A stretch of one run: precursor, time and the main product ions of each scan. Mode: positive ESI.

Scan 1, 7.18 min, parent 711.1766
99.0752/36 101.0912/28 108.0812/59 115.0712/28 117.0867/92 137.1035/54 157.1182/25 166.1261/40 175.1305/91 177.1111/17 195.1471/30 195.8013/26 215.1458/58 224.1670/34 233.1724/100 234.8333/17 273.1847/38 291.2171/30 365.1316/48 366.1411/24 389.2504/20 407.3024/20 447.2925/29 563.3760/29 621.4175/31 679.4730/18 707.5825/44 708.5821/37

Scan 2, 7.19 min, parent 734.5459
101.0908/22 108.0819/12 115.0717/30 115.1080/39 116.1084/8 117.0862/100 137.1022/8 166.1256/15 173.1531/50 175.1303/83 186.1183/11 204.1498/10 214.1396/11 215.1575/14 231.1917/11 233.1756/43 234.1785/13 244.1649/13 273.1916/9 291.2155/22 310.2894/9 447.2900/13 621.4268/8 622.4163/12 679.4551/8 731.4881/11 731.5297/11 733.0150/11

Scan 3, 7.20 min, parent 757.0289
108.0220/4 115.1058/4 115.9598/4 117.0860/11 137.1051/5 173.1525/12 185.1285/12 208.1310/4 214.1562/14 231.1911/5 273.2015/4 283.1830/4 291.2178/5 329.2512/4 331.2157/4 445.2302/8 704.2126/5 725.6866/4 737.4935/9 740.7905/4 745.5939/4 753.6159/12 754.0279/4 754.5575/9 754.6180/6 755.0245/7 755.5100/7 757.0290/100

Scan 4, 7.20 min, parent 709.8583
87.0389/19 99.0747/18 101.0923/11 108.0810/47 117.0872/59 137.1030/32 157.1198/16 166.1248/32 175.1297/42 177.1198/11 186.1193/15 195.1441/16 195.8023/19 215.1469/29 224.1719/10 233.1722/26 235.1587/10 273.1872/18 291.2207/15 365.1353/100 366.1405/22 389.2551/14 447.2991/10 563.3809/23 621.4175/12 679.4642/15 707.5012/10 707.5750/32

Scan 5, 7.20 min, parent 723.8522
117.0866/100 155.0737/22 157.1177/39 175.1298/88 177.1174/23 193.7698/40 213.1187/29 215.1457/22 232.1084/62 233.1734/59 235.1543/27 252.1482/24 273.1823/40 283.2634/22 328.1815/42 357.1947/33 357.6976/24 473.2759/24 474.7792/22 526.3629/22 551.3222/23 607.3842/39 619.4009/25 663.4548/52 664.4744/40 679.4525/22 716.8547/27 718.8373/25

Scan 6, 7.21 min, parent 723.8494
99.0741/50 101.0919/80 108.0791/78 115.0700/43 117.0862/87 137.1026/61 157.1153/55 175.1282/87 186.1229/59 193.7721/37 213.1203/56 215.1454/54 233.1741/59 251.8152/36 261.1313/55 262.1945/46 263.1332/45 283.2614/58 291.2183/64 325.2184/40 349.2575/35 351.2182/41 407.2980/35 409.2775/37 468.3144/35 663.4489/100 664.4648/36 723.8478/60

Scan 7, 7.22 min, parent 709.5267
81.0250/7 99.0762/8 101.0926/10 108.0815/26 115.0728/7 117.0866/31 137.1030/16 166.1230/23 175.1299/29 186.1218/12 195.8033/10 215.1474/11 215.1594/9 233.1723/22 235.1625/8 253.8453/13 273.1855/7 291.2191/10 365.1350/100 366.1389/12 389.2463/7 447.2934/17 505.3344/16 563.3738/10 621.4166/10 706.4841/6 707.4847/9 707.5813/26

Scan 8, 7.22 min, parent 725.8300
87.0369/7 99.0755/12 101.0906/8 108.0794/10 115.0715/14 117.0875/29 137.1032/9 157.1190/8 166.1258/7 175.1307/19 193.7692/10 204.1559/10 232.1101/6 233.1727/19 262.1992/9 273.1866/7 290.1579/7 309.2776/9 409.2651/6 467.8142/7 505.3301/7 554.3669/7 563.3757/8 663.4594/13 723.5883/6 723.8560/10 724.1813/6 725.8295/100

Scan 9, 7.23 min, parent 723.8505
99.0756/33 108.0830/68 115.0660/53 117.0880/29 137.1021/38 157.1190/35 166.1199/26 175.1286/100 193.7679/44 203.0886/37 213.7842/33 215.1418/26 224.1658/27 233.1750/29 251.8124/47 261.1321/45 309.8596/26 325.2155/26 328.1776/28 357.2025/27 380.2439/32 495.2737/42 551.3278/31 607.3976/26 663.4551/63 664.4582/57 713.3157/26 721.5880/32

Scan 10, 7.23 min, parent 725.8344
87.0366/7 108.0823/5 115.0686/7 117.0869/23 137.1036/7 175.1301/20 193.7701/6 195.1449/9 203.0916/5 204.1503/5 233.1120/5 233.1709/9 247.8303/6 261.1328/6 273.1850/5 291.2111/6 305.8739/6 310.8587/5 367.2673/5 409.2663/5 495.2722/5 621.4191/6 663.4544/9 664.4567/5 679.4626/8 723.8458/8 724.1846/6 725.8345/100

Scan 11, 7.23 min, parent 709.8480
81.0246/17 87.0365/14 99.0768/16 101.0916/11 108.0826/31 115.0704/11 117.0866/32 137.1041/36 157.1195/14 166.1261/22 175.1295/37 186.1204/21 195.1504/14 215.1487/15 224.1665/11 233.1732/23 291.2182/14 302.2069/10 317.8961/9 337.2379/9 365.1353/100 366.1397/22 389.2529/12 447.2877/9 505.3345/10 563.3802/13 621.4183/14 707.5768/37

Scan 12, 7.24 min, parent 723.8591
99.0732/22 101.0939/24 108.0800/61 115.0708/100 117.0867/60 137.1051/39 155.0758/35 157.1216/27 175.1260/47 213.1175/25 215.1407/34 233.1749/43 244.1740/24 261.1339/28 262.1921/28 291.1568/20 291.2177/46 306.2130/19 313.2036/19 380.2440/19 447.3036/24 464.2851/20 467.3156/28 541.3986/19 607.4017/33 663.4561/94 664.4572/47 679.4990/22

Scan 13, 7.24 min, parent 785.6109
108.0810/26 136.9927/7 166.1248/16 175.1290/9 185.1044/8 194.8268/9 195.1507/8 215.1573/9 244.1540/8 264.1732/7 273.1868/9 309.2361/8 312.2223/9 356.9024/8 367.2621/11 395.3485/8 438.3020/8 445.1979/9 469.2681/7 658.4158/8 699.9933/7 773.5115/8 780.5403/8 782.2001/9 783.5388/15 783.6213/10 783.8755/29 785.6064/100

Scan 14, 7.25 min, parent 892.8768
115.1057/42 117.0828/17 133.0818/13 149.0419/13 157.0997/9 195.1504/9 214.1542/9 233.1763/11 251.1210/12 253.1249/8 281.2492/14 294.1855/15 295.1576/14 297.0360/9 305.8677/8 347.2635/9 430.0839/9 431.2384/9 469.2819/12 525.3521/9 545.3684/8 668.1398/8 716.5301/8 737.5031/8 889.9133/12 890.4130/11 890.9952/8 892.8785/100

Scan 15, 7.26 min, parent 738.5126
87.0381/24 99.0706/25 101.0872/25 115.0713/28 117.0882/83 135.0993/26 157.1208/25 166.1348/25 175.1295/100 176.1296/31 244.1610/24 251.8088/28 255.2362/22 256.2435/25 267.1816/22 273.1848/44 291.2220/25 325.2156/42 364.2552/37 409.2713/41 421.9502/25 434.3217/22 437.2831/28 437.7793/26 577.3979/23 603.4098/26 679.4874/26 736.6295/59

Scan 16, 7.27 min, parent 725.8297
87.0361/11 99.0763/11 101.0901/16 108.0811/19 115.0735/11 117.0863/43 137.1040/16 157.1182/20 159.1356/6 166.1263/10 175.1297/30 193.7720/15 195.1448/9 203.0908/6 213.1181/6 215.1418/6 233.1740/19 262.1942/6 291.2179/13 302.2107/6 328.1791/7 357.1999/6 607.3985/7 663.4576/20 679.4672/6 723.8483/7 724.1735/14 725.8303/100

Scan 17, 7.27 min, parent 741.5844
115.0713/11 115.1063/15 117.0875/27 157.1213/13 173.1561/11 175.1360/19 215.1439/9 233.1720/21 244.1822/10 251.0463/10 291.2126/15 409.2595/10 418.2800/13 433.2967/13 438.2888/12 467.3101/17 496.3210/10 501.2947/12 502.3022/10 524.3672/10 543.3027/9 621.4282/14 639.9115/10 679.4495/10 679.4866/10 717.4485/10 737.5286/17 741.5818/100

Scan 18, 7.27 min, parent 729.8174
108.0797/15 115.1095/6 117.0855/17 137.1018/11 157.1020/7 175.1333/18 186.1195/6 206.1375/7 233.1708/11 244.1635/8 264.1823/6 273.1781/8 309.2744/9 320.2326/5 331.2134/5 367.1376/5 407.2989/6 447.2943/8 505.3335/11 621.4207/15 679.4650/8 680.5062/6 725.8318/47 726.1673/100 726.4963/50 726.8357/45 727.1632/9 729.8110/11

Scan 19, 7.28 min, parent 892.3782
117.0858/41 118.0894/20 133.0836/34 137.1052/24 144.0796/21 159.1026/21 165.1275/24 291.7121/21 299.0606/22 301.2173/25 323.8953/21 325.2835/19 355.0763/66 355.2042/23 383.2117/23 410.7215/21 429.0844/51 430.0843/26 460.9614/21 545.0366/21 766.8666/21 878.7966/20 888.6812/21 889.8995/39 890.1023/28 890.4062/64 890.6510/23 892.3828/100

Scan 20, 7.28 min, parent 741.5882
81.0233/10 99.0773/6 101.0910/5 117.0854/7 157.0947/4 157.1186/4 159.1274/6 175.1303/10 221.1125/5 228.8231/5 233.1705/9 290.1441/5 293.2049/5 298.2854/4 305.8630/4 344.8997/8 364.2445/6 379.2408/7 380.2463/5 383.2607/5 429.2760/5 433.2946/6 467.3118/4 526.3486/6 563.3802/11 621.4091/5 739.6060/7 741.5843/100

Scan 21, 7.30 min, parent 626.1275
117.0862/4 622.0268/14 623.0316/100 624.0349/18

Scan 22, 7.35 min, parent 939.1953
101.0907/30 108.0807/29 115.0718/30 117.0865/49 118.0890/17 137.1033/25 157.1207/40 158.1230/15 166.1212/14 175.1324/100 176.1348/14 204.1528/15 215.1563/11 224.1663/18 233.1750/77 234.1698/12 251.1790/10 253.1912/15 262.1929/46 273.2036/12 291.2155/60 291.7190/12 311.2323/11 320.2388/17 349.2550/20 465.3434/25 599.4302/13 657.4578/12

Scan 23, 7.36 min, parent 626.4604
99.0778/4 108.0817/5 117.0870/10 166.1252/3 175.1315/8 393.9767/3 541.0096/5 559.0177/4 622.0277/4 623.0323/100 624.0306/23

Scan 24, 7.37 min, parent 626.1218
99.0749/6 108.0823/6 115.0722/4 117.0864/12 166.1236/4 175.1310/9 212.9145/3 233.1742/5 245.9346/8 267.9381/3 289.9432/5 290.9235/4 331.9543/4 478.9837/3 539.9993/4 541.0091/6 559.0120/3 622.0281/22 623.0298/100 624.0311/20

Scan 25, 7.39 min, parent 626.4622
87.0363/4 108.0813/6 117.0862/13 137.1033/9 166.1263/4 175.1304/10 195.1481/5 233.1731/7 245.9349/4 274.9286/3 478.9905/3 541.0081/9 622.0196/5 623.0331/100 624.0342/29

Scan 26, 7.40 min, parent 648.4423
337.1045/100 338.1075/11 648.4410/35

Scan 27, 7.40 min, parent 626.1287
87.0382/3 108.0805/5 117.0869/5 175.1289/5 233.1736/3 245.9358/5 331.9550/4 622.0318/12 623.0303/100 624.0341/17

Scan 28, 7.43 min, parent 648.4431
186.1242/3 233.1751/4 337.1050/100 338.1069/14 648.4410/44

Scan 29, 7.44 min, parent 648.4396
337.1042/100 338.1092/14 339.1086/3 648.4416/38

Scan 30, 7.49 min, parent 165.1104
83.0538/6 123.0745/3 124.0616/2 124.0823/9 125.0808/5 148.0844/10 150.9518/2 163.0966/2 165.1106/100

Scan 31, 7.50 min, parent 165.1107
81.0320/7 84.9548/5 97.0687/7 107.0542/6 122.0638/6 122.0827/7 123.0922/9 124.0931/9 125.0725/11 125.9662/9 148.0833/13 165.1119/100

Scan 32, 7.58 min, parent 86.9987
77.9933/24 84.0104/7 86.9988/100

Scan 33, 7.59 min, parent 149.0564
84.9528/9 89.9315/6 105.0281/28 106.9569/7 116.9681/9 130.0033/7 130.9598/7 131.9232/7 147.0431/7 149.0562/100

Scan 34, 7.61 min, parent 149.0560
88.9465/3 89.9376/3 90.9236/3 90.9459/4 102.9420/3 104.0034/2 105.0278/34 106.0322/3 113.9581/7 129.9452/3 130.9946/3 131.9695/3 133.9589/2 139.0435/3 142.9663/3 146.9477/4 149.0564/100

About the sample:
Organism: Homo sapiens
MS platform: maXis
Clinical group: healthy
Material: skin
Title: DrugMetabolism
Tags: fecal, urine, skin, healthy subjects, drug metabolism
